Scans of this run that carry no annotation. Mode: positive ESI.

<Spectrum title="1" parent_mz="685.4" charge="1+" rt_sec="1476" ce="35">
<peakList>
  <peak x="270.1" intensity="1"/>
  <peak x="365.2" intensity="1"/>
  <peak x="497.4" intensity="2"/>
  <peak x="511.3" intensity="1"/>
  <peak x="513.4" intensity="2"/>
  <peak x="522.4" intensity="2"/>
  <peak x="539.4" intensity="16"/>
  <peak x="540.4" intensity="4"/>
  <peak x="557.5" intensity="100"/>
  <peak x="623.4" intensity="1"/>
  <peak x="641.5" intensity="2"/>
  <peak x="650.4" intensity="2"/>
  <peak x="667.5" intensity="8"/>
  <peak x="668.5" intensity="13"/>
</peakList>
</Spectrum>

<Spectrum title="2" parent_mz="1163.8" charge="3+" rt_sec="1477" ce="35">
<peakList>
  <peak x="657.4" intensity="9"/>
  <peak x="1018.1" intensity="5"/>
  <peak x="1099.6" intensity="100"/>
  <peak x="1100.7" intensity="23"/>
  <peak x="1103.6" intensity="5"/>
  <peak x="1145.4" intensity="14"/>
  <peak x="1146.5" intensity="8"/>
  <peak x="1190.6" intensity="4"/>
  <peak x="1198.5" intensity="5"/>
  <peak x="1271.6" intensity="14"/>
  <peak x="1336.1" intensity="24"/>
  <peak x="1344.0" intensity="6"/>
  <peak x="1417.0" intensity="71"/>
  <peak x="1599.5" intensity="28"/>
</peakList>
</Spectrum>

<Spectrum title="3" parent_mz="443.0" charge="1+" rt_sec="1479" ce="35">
<peakList>
  <peak x="155.9" intensity="6"/>
  <peak x="178.0" intensity="3"/>
  <peak x="200.0" intensity="35"/>
  <peak x="232.0" intensity="9"/>
  <peak x="234.0" intensity="4"/>
  <peak x="265.0" intensity="29"/>
  <peak x="266.0" intensity="100"/>
  <peak x="323.0" intensity="16"/>
  <peak x="336.0" intensity="12"/>
  <peak x="411.3" intensity="6"/>
  <peak x="424.1" intensity="5"/>
  <peak x="425.3" intensity="17"/>
  <peak x="426.1" intensity="43"/>
  <peak x="434.0" intensity="3"/>
</peakList>
</Spectrum>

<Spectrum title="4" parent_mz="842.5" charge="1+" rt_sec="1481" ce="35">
<peakList>
  <peak x="255.1" intensity="14"/>
  <peak x="272.1" intensity="19"/>
  <peak x="436.1" intensity="54"/>
  <peak x="454.3" intensity="22"/>
  <peak x="472.3" intensity="14"/>
  <peak x="535.2" intensity="33"/>
  <peak x="553.4" intensity="23"/>
  <peak x="571.3" intensity="16"/>
  <peak x="780.5" intensity="14"/>
  <peak x="798.5" intensity="76"/>
  <peak x="812.5" intensity="19"/>
  <peak x="824.0" intensity="17"/>
  <peak x="824.7" intensity="100"/>
  <peak x="825.6" intensity="17"/>
</peakList>
</Spectrum>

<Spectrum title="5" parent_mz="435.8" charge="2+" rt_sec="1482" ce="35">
<peakList>
  <peak x="199.1" intensity="2"/>
  <peak x="300.2" intensity="1"/>
  <peak x="399.2" intensity="1"/>
  <peak x="417.1" intensity="2"/>
  <peak x="418.1" intensity="2"/>
  <peak x="426.9" intensity="20"/>
  <peak x="472.4" intensity="5"/>
  <peak x="571.4" intensity="3"/>
  <peak x="672.5" intensity="17"/>
  <peak x="673.6" intensity="4"/>
  <peak x="725.5" intensity="2"/>
  <peak x="743.5" intensity="100"/>
  <peak x="744.6" intensity="20"/>
  <peak x="771.5" intensity="2"/>
</peakList>
</Spectrum>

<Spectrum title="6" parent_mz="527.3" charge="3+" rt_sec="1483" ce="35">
<peakList>
  <peak x="207.0" intensity="6"/>
  <peak x="235.0" intensity="7"/>
  <peak x="449.5" intensity="8"/>
  <peak x="487.9" intensity="4"/>
  <peak x="503.8" intensity="2"/>
  <peak x="509.2" intensity="2"/>
  <peak x="517.2" intensity="2"/>
  <peak x="552.3" intensity="8"/>
  <peak x="553.1" intensity="2"/>
  <peak x="607.9" intensity="3"/>
  <peak x="616.9" intensity="25"/>
  <peak x="617.6" intensity="6"/>
  <peak x="658.2" intensity="5"/>
  <peak x="673.6" intensity="100"/>
</peakList>
</Spectrum>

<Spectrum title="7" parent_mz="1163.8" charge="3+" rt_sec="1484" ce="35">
<peakList>
  <peak x="657.3" intensity="10"/>
  <peak x="1018.1" intensity="15"/>
  <peak x="1066.6" intensity="7"/>
  <peak x="1099.6" intensity="100"/>
  <peak x="1100.7" intensity="27"/>
  <peak x="1145.5" intensity="21"/>
  <peak x="1146.6" intensity="7"/>
  <peak x="1190.5" intensity="9"/>
  <peak x="1271.3" intensity="21"/>
  <peak x="1336.1" intensity="28"/>
  <peak x="1344.1" intensity="6"/>
  <peak x="1417.0" intensity="77"/>
  <peak x="1562.7" intensity="7"/>
  <peak x="1599.5" intensity="32"/>
</peakList>
</Spectrum>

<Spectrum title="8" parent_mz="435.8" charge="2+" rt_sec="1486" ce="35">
<peakList>
  <peak x="199.0" intensity="1"/>
  <peak x="300.2" intensity="1"/>
  <peak x="399.1" intensity="1"/>
  <peak x="417.2" intensity="1"/>
  <peak x="426.8" intensity="16"/>
  <peak x="427.4" intensity="2"/>
  <peak x="472.3" intensity="5"/>
  <peak x="571.5" intensity="3"/>
  <peak x="672.4" intensity="16"/>
  <peak x="673.6" intensity="2"/>
  <peak x="725.5" intensity="2"/>
  <peak x="743.5" intensity="100"/>
  <peak x="744.5" intensity="15"/>
  <peak x="771.5" intensity="2"/>
</peakList>
</Spectrum>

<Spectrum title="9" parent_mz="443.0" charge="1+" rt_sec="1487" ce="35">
<peakList>
  <peak x="156.0" intensity="5"/>
  <peak x="200.0" intensity="32"/>
  <peak x="232.0" intensity="10"/>
  <peak x="265.0" intensity="27"/>
  <peak x="266.0" intensity="100"/>
  <peak x="323.1" intensity="15"/>
  <peak x="334.1" intensity="3"/>
  <peak x="336.1" intensity="12"/>
  <peak x="411.3" intensity="6"/>
  <peak x="424.1" intensity="4"/>
  <peak x="425.3" intensity="18"/>
  <peak x="426.1" intensity="42"/>
  <peak x="433.1" intensity="3"/>
  <peak x="434.0" intensity="4"/>
</peakList>
</Spectrum>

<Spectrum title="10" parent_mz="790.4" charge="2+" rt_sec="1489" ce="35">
<peakList>
  <peak x="608.1" intensity="20"/>
  <peak x="617.1" intensity="26"/>
  <peak x="673.4" intensity="61"/>
  <peak x="674.1" intensity="26"/>
  <peak x="685.5" intensity="100"/>
  <peak x="686.5" intensity="22"/>
  <peak x="772.5" intensity="19"/>
  <peak x="845.6" intensity="86"/>
  <peak x="846.7" intensity="25"/>
  <peak x="974.6" intensity="60"/>
  <peak x="975.7" intensity="25"/>
  <peak x="1103.7" intensity="53"/>
  <peak x="1104.7" intensity="23"/>
  <peak x="1232.6" intensity="28"/>
</peakList>
</Spectrum>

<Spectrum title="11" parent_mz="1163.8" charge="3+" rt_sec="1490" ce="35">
<peakList>
  <peak x="1018.1" intensity="14"/>
  <peak x="1099.6" intensity="100"/>
  <peak x="1100.7" intensity="31"/>
  <peak x="1115.3" intensity="9"/>
  <peak x="1136.6" intensity="7"/>
  <peak x="1145.5" intensity="16"/>
  <peak x="1146.5" intensity="7"/>
  <peak x="1271.4" intensity="18"/>
  <peak x="1335.9" intensity="23"/>
  <peak x="1344.3" intensity="7"/>
  <peak x="1416.2" intensity="10"/>
  <peak x="1417.1" intensity="50"/>
  <peak x="1454.0" intensity="9"/>
  <peak x="1599.6" intensity="8"/>
</peakList>
</Spectrum>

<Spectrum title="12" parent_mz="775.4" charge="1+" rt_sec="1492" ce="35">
<peakList>
  <peak x="684.5" intensity="2"/>
  <peak x="693.5" intensity="2"/>
  <peak x="694.5" intensity="1"/>
  <peak x="711.5" intensity="100"/>
  <peak x="756.7" intensity="2"/>
  <peak x="757.4" intensity="3"/>
  <peak x="758.3" intensity="2"/>
  <peak x="761.5" intensity="1"/>
  <peak x="766.3" intensity="3"/>
</peakList>
</Spectrum>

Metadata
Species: Homo sapiens
Mass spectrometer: Thermo LTQ XL
Preparation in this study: Sweat pooled, frozen, lyophilized; SDS-PAGE in 2 gels (175 ug peptides or 2 ug protein), slices excised, in-gel digested, reversed-phase nanoLC-MS/MS (Easy-Spray PepMap) on LTQ XL.
Material: sweat
Fraction: gel slice F
Method: gel loaded with 2ug_Protein
Treatment: exercise on treadmill
This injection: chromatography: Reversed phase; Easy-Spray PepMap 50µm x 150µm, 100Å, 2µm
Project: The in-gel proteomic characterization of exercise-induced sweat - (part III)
